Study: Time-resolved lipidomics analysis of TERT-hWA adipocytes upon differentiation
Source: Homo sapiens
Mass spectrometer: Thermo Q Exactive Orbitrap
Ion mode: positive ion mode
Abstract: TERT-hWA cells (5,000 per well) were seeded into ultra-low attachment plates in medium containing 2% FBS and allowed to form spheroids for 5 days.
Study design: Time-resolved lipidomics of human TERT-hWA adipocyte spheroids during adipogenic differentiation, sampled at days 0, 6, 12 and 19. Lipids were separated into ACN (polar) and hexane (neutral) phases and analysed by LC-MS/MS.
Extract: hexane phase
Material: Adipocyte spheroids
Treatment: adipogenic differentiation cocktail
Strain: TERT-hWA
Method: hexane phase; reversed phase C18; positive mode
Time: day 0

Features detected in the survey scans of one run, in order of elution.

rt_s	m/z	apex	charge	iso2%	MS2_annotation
1064	393.2990	2.9e5	-	-
1075	1128.3181	4.8e5	1	-
1107	982.7299	7.5e5	1	26
1136	982.7296	4.9e5	1	28
1150	1072.7407	2.4e6	1	31
1150	1077.6957	6.7e5	1	34
1150	731.5982	5.4e5	1	-
1150	1100.7714	3.9e5	1	34
1150	1093.6701	3.4e5	1	40
1152	959.7470	2.3e5	1	-
1158	1128.8032	2.7e5	1	-
1166	1130.8185	9.2e5	1	35
1189	872.7712	2.8e5	1	19
1203	255.0590	3.5e5	-	-
1213	950.8181	4.0e5	1	-	TG 58:7, C61H104O6 [M+NH4]+
1213	955.7732	2.6e5	1	25
1221	924.8026	6.7e5	1	-	TG 56:6, C59H102O6 [M+NH4]+
1221	929.7580	4.4e5	1	-	C59H102NaO6+
1232	905.7567	5.3e5	1	-
1232	898.7870	3.4e5	1	-
1235	900.8012	1.1e6	1	21
1237	702.8645	3.1e5	-	-
1240	899.8761	6.6e5	1	17
1240	871.8461	4.2e5	1	-
1240	945.8814	2.9e5	1	-
1240	523.4722	2.8e5	-	-
1240	812.7729	2.4e5	1	-
1243	829.7986	1.0e8	1	17
1243	834.7531	2.4e7	1	16
1243	828.7922	6.5e6	-	-
1243	857.8288	5.3e6	1	17
1243	850.7270	4.6e6	1	21
1243	874.7851	1.6e6	1	21
1243	833.7471	1.5e6	-	-
1243	913.8915	1.1e6	1	20
1243	570.5472	8.4e5	1	-
1243	843.8125	7.0e5	1	15
1243	902.7412	6.4e5	1	21
1243	885.8600	5.6e5	1	-
1243	856.8229	3.2e5	-	-
1243	827.7864	2.4e5	-	-
1245	848.7698	8.6e5	1	-	TG 50:2, C53H98O6 [M+NH4]+
1245	822.7548	4.4e5	1	16	TG 48:1, C51H96O6 [M+NH4]+
1245	849.7207	3.1e5	-	-
1248	879.7409	4.4e5	1	18
1251	730.5840	4.1e5	1	-
1251	735.5392	2.5e5	1	-
1259	796.7397	3.1e5	1	-
1270	862.7865	4.1e5	1	20
1275	569.4340	3.9e5	-	-
1286	952.8340	3.7e5	1	-	TG 58:6, C61H106O6 [M+NH4]+
1288	902.8184	7.1e6	1	20	TG 54:3, C57H104O6 [M+NH4]+
1288	907.7737	3.0e6	1	20	C57H104NaO6+
1288	923.7476	7.9e5	1	24
1288	930.8489	3.7e5	1	19
1294	926.8181	4.8e5	1	-	TG 56:5, C59H104O6 [M+NH4]+
1294	810.7550	2.5e5	1	-
1299	876.8028	4.6e6	1	20	TG 52:2, C55H102O6 [M+NH4]+
1299	881.7580	2.1e6	1	19	C55H102O6 [M+Na]+
1299	897.7318	5.6e5	1	21
1310	871.7161	2.9e5	1	-
1312	850.7869	2.6e6	1	18
1312	855.7421	1.1e6	1	17
1318	928.8338	3.4e5	1	-	TG 56:4, C59H106O6 [M+NH4]+
1320	692.8358	3.0e5	-	-
1326	824.7712	6.5e5	1	18
1326	829.7285	2.5e5	1	-
1331	890.8185	5.2e5	1	21	TG 53:2, C56H104O6 [M+NH4]+
1336	255.0590	3.8e5	-	-
1342	864.8027	4.4e5	1	20	TG 51:1, C54H102O6 [M+NH4]+
1344	930.8490	2.8e5	1	-
1352	478.8446	2.4e5	-	-
1355	430.9145	1.6e6	-	-
1355	419.3162	7.8e5	-	-	C26H43O4+
1355	354.2855	4.9e5	-	-
1355	283.2635	4.8e5	-	-	C18H35O2+
1358	369.3520	9.0e7	1	4
1358	675.6785	1.9e7	1	13
1358	391.2848	1.1e7	1	-
1358	680.6338	2.5e6	1	11
1358	1026.9965	1.9e6	1	32
1358	674.6723	1.3e6	-	-
1358	498.9021	9.7e5	-	-
1358	386.3784	7.4e5	1	-
1358	624.8483	3.7e5	-	-
1358	410.8568	3.0e5	-	-
1358	257.2266	3.0e5	1	-
1360	904.8334	2.9e6	1	21	TG 54:2, C57H106O6 [M+NH4]+
1360	566.8896	6.6e5	-	-
1360	251.0471	4.7e5	1	-
1360	634.8771	4.6e5	-	-
1360	703.7097	3.7e5	1	-
1360	369.3712	3.6e5	-	-
1360	354.8948	3.0e5	-	-
1360	696.6073	2.7e5	1	-
1360	369.3206	2.5e5	-	-
1363	909.7888	4.7e5	1	20
1363	556.8608	4.6e5	-	-
1363	388.3427	3.3e5	-	-
1366	447.3475	3.1e5	-	-
1374	878.8181	2.5e6	1	19	TG 52:1, C55H104O6 [M+NH4]+
1374	883.7734	7.2e5	1	17	C55H104O6 [M+Na]+
1387	852.8028	6.7e5	1	19
1430	906.8517	5.7e5	1	22	TG 54:1, C57H108O6 [M+NH4]+
1449	880.8337	3.4e5	1	21	TG 52:0, C55H106O6 [M+NH4]+
1486	255.0590	4.4e5	-	-
1616	424.3639	3.7e5	-	-
1626	548.5047	5.0e6	1	8	C35H66NO3+
1626	259.1908	5.2e5	-	-
1626	288.9556	5.0e5	-	-
1626	378.2491	4.1e5	-	-
1626	330.0089	2.9e5	-	-
1626	475.4155	2.7e5	-	-
1626	556.4428	2.4e5	-	-
1629	291.2533	2.4e5	-	-
1632	492.4056	7.2e5	-	-	C30H54NO4+
1632	306.3007	2.7e5	-	-
1632	331.2028	2.4e5	-	-
1640	492.4420	3.0e5	1	-
1642	313.1437	3.4e6	1	-	C19H20O4 [M+H]+
1642	327.0084	2.9e6	-	-
1642	329.0054	2.7e6	-	-
1642	284.9615	1.5e6	-	-	C6H12Cl3O4P [M+H]+
1642	478.3900	3.8e5	1	-
1645	279.1595	7.3e6	1	2	C16H23O4+
1645	327.0784	1.3e6	1	-
1645	371.3160	9.0e5	-	-	C22H43O4+
1645	331.0025	8.9e5	1	-
1645	361.2225	4.6e5	-	-	Tributyl citrate, C18H32O7 [M+H]+
1645	287.2220	4.4e5	-	-
1645	271.1461	4.3e5	-	-
1645	526.4324	4.2e5	-	-	C27H60NO8+
1645	545.3401	4.1e5	1	-
1645	255.1595	3.2e5	-	-
1645	493.4091	2.5e5	-	-
1648	393.2897	3.8e5	-	-
1648	289.2740	2.8e5	-	-
1650	277.1287	5.5e5	1	-	C12H21O7+
1653	482.4060	5.3e5	-	-	C25H56NO7+
1661	350.3269	4.2e5	1	-	C19H44NO4+
1664	297.2426	3.4e5	-	-
1666	369.1255	7.5e5	1	-
1671	286.9586	1.5e6	-	-
1674	251.1857	6.4e5	-	-	C12H27O5+
1674	267.1958	3.0e5	-	-
1685	308.2799	3.5e5	-	-
1687	328.0119	3.1e5	-	-
1693	273.1850	3.5e5	-	-
1756	330.2196	2.7e5	-	-
1775	275.2585	2.9e5	-	-
1778	304.2486	7.3e5	-	-
1794	464.3743	2.8e5	-	-
1810	452.3953	3.5e5	-	-
1812	570.4585	3.4e5	-	-	C29H64NO9+
1881	267.1723	4.3e5	-	-
1884	399.2298	3.0e5	-	-
1884	264.2537	2.4e5	-	-
1889	438.3796	6.2e5	-	-	C23H52NO6+
1889	441.2983	3.0e5	-	-
1895	309.2041	2.4e5	-	-
1903	313.1929	5.6e5	-	-
1905	284.9105	3.1e5	-	-
1921	394.3533	5.4e5	-	-	C21H48NO5+
1929	413.2668	4.1e6	1	4
1932	553.4601	7.0e5	1	-
1937	383.2046	6.9e5	1	-
1950	301.1414	2.4e6	1	-
1950	335.1257	1.2e6	1	-
1950	569.4340	4.5e5	1	-
1950	429.2408	4.1e5	-	-
1950	272.9417	3.6e5	-	-
1950	393.2983	3.2e5	-	-
1950	348.9905	2.5e5	-	-
1953	420.8856	9.5e5	1	32
1953	352.8979	8.8e5	-	-
1953	340.9292	5.2e5	1	-
1953	408.9169	4.1e5	-	-
1953	476.9045	3.4e5	1	-
1953	379.9170	3.1e5	-	-
1953	326.3785	3.1e5	-	-
1953	544.8921	2.8e5	1	-
1953	515.8925	2.8e5	-	-
1956	488.8732	8.4e5	1	32
1956	556.8608	7.6e5	-	-
1956	273.1677	7.4e5	1	-
1956	624.8482	6.2e5	-	-
1956	692.8357	4.9e5	-	-
1956	299.1106	4.8e5	1	-
1956	760.8232	4.5e5	-	-
1956	447.9047	3.7e5	-	-
1956	828.8108	3.4e5	-	-
1956	896.7972	3.0e5	-	-
1956	799.8312	2.9e5	-	-
1956	731.8439	2.8e5	-	-
1956	697.8505	2.8e5	-	-
1956	833.8255	2.7e5	-	-
1956	612.8795	2.4e5	-	-
1956	583.8798	2.4e5	-	-
1958	362.9267	1.7e7	1	2
1958	430.9145	1.7e7	1	2
